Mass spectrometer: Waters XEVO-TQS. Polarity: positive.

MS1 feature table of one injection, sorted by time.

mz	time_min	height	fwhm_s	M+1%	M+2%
686.499	6.68	1.3e7	13	-	-
798.639	6.70	1.9e7	236	-	-
388.592	6.70	1.6e7	39	-	-
359.082	6.70	1.5e7	151	-	-
445.949	6.72	1.2e7	12	-	-
267.410	6.74	1.8e7	171	-	-
270.290	6.74	1.7e7	178	-	-
686.371	6.74	1.7e7	42	-	-
610.073	6.74	1.4e7	14	-	-
402.355	6.76	1.4e7	72	-	-
252.429	6.76	1.4e7	7	-	-
402.035	6.77	1.5e7	34	-	-
761.195	6.77	1.3e7	42	-	-
268.306	6.81	2.5e7	250	-	-
269.458	6.81	2.3e7	194	-	-
489.797	6.81	1.3e7	4	-	-
515.914	6.81	1.3e7	29	-	-
145.067	6.84	1.2e7	13	-	-
341.349	6.84	1.2e7	13	-	-
534.477	6.84	1.2e7	6	-	-
339.941	6.86	1.5e7	16	-	-
710.246	6.86	1.2e7	6	-	-
686.243	6.90	1.7e7	220	-	-
533.773	6.90	1.2e7	10	-	-
339.685	6.91	1.2e7	6	-	-
269.394	6.95	1.7e7	178	-	-
686.307	6.95	1.6e7	31	-	-
622.362	6.95	1.5e7	32	-	-
709.990	6.95	1.2e7	12	-	-
356.649	6.97	1.5e7	17	-	-
750.570	6.98	1.2e7	8	-	-
162.289	6.98	1.1e7	10	-	-
179.318	7.00	2.5e7	180	-	-
760.619	7.02	1.8e7	168	-	-
358.377	7.04	1.8e7	189	-	-
268.370	7.04	1.8e7	266	-	-
750.634	7.07	1.5e7	93	-	-
710.246	7.07	1.2e7	8	-	-
799.407	7.09	1.3e7	8	-	-
356.905	7.09	1.3e7	8	-	-
798.383	7.11	1.4e7	131	-	-
665.824	7.11	1.1e7	11	-	-
179.382	7.13	1.5e7	65	-	-
666.400	7.14	1.6e7	120	-	-
161.649	7.14	1.6e7	168	-	-
710.182	7.14	1.4e7	11	-	-
686.371	7.16	1.3e7	13	-	-
761.195	7.16	1.3e7	13	-	-
339.429	7.16	1.2e7	12	-	-
356.713	7.16	1.2e7	15	-	-
446.013	7.18	1.4e7	10	-	-
534.477	7.18	1.3e7	15	-	-
798.319	7.18	1.3e7	17	-	-
145.131	7.18	1.2e7	23	-	-
446.205	7.21	1.2e7	11	-	-
710.246	7.23	1.5e7	7	-	-
118.177	7.23	1.4e7	12	-	-
239.818	7.23	1.3e7	46	-	-
490.437	7.23	1.2e7	22	-	-
178.550	7.25	2.2e7	226	-	-
665.952	7.25	1.2e7	8	-	-
446.269	7.27	1.3e7	26	-	-
750.954	7.28	1.6e7	142	-	-
139.689	7.28	1.3e7	10	-	-
402.035	7.30	1.2e7	7	-	-
161.584	7.32	1.4e7	18	-	-
402.099	7.32	1.3e7	59	-	-
362.730	7.32	1.1e7	7	-	-
798.703	7.34	1.4e7	7	-	-
489.989	7.36	1.6e7	171	-	-
709.990	7.36	1.3e7	19	-	-
401.907	7.36	1.2e7	5	-	-
162.289	7.39	1.3e7	17	-	-
401.971	7.39	1.3e7	19	-	-
161.841	7.43	1.9e7	203	-	-
339.493	7.43	1.5e7	90	-	-
445.885	7.43	1.3e7	59	-	-
761.067	7.43	1.3e7	19	-	-
144.747	7.43	1.2e7	16	-	-
162.033	7.44	2.0e7	235	-	-
161.905	7.44	1.9e7	232	-	-
161.713	7.44	1.9e7	170	-	-
161.777	7.44	1.8e7	213	-	-
751.146	7.44	1.4e7	77	-	-
343.654	7.44	1.2e7	12	-	-
344.038	7.44	1.1e7	7	-	-
250.381	7.46	1.3e7	13	-	-
343.718	7.46	1.3e7	38	-	-
339.877	7.48	1.9e7	123	-	-
710.310	7.48	1.4e7	48	-	-
343.782	7.48	1.4e7	35	-	-
751.274	7.48	1.4e7	47	-	-
750.826	7.50	1.7e7	143	-	-
402.035	7.50	1.3e7	12	-	-
339.365	7.50	1.2e7	11	-	-
750.762	7.51	1.7e7	98	-	-
343.910	7.51	1.3e7	46	-	-
117.793	7.51	1.3e7	17	-	-
144.683	7.51	1.1e7	12	-	-
666.464	7.53	1.3e7	17	-	-
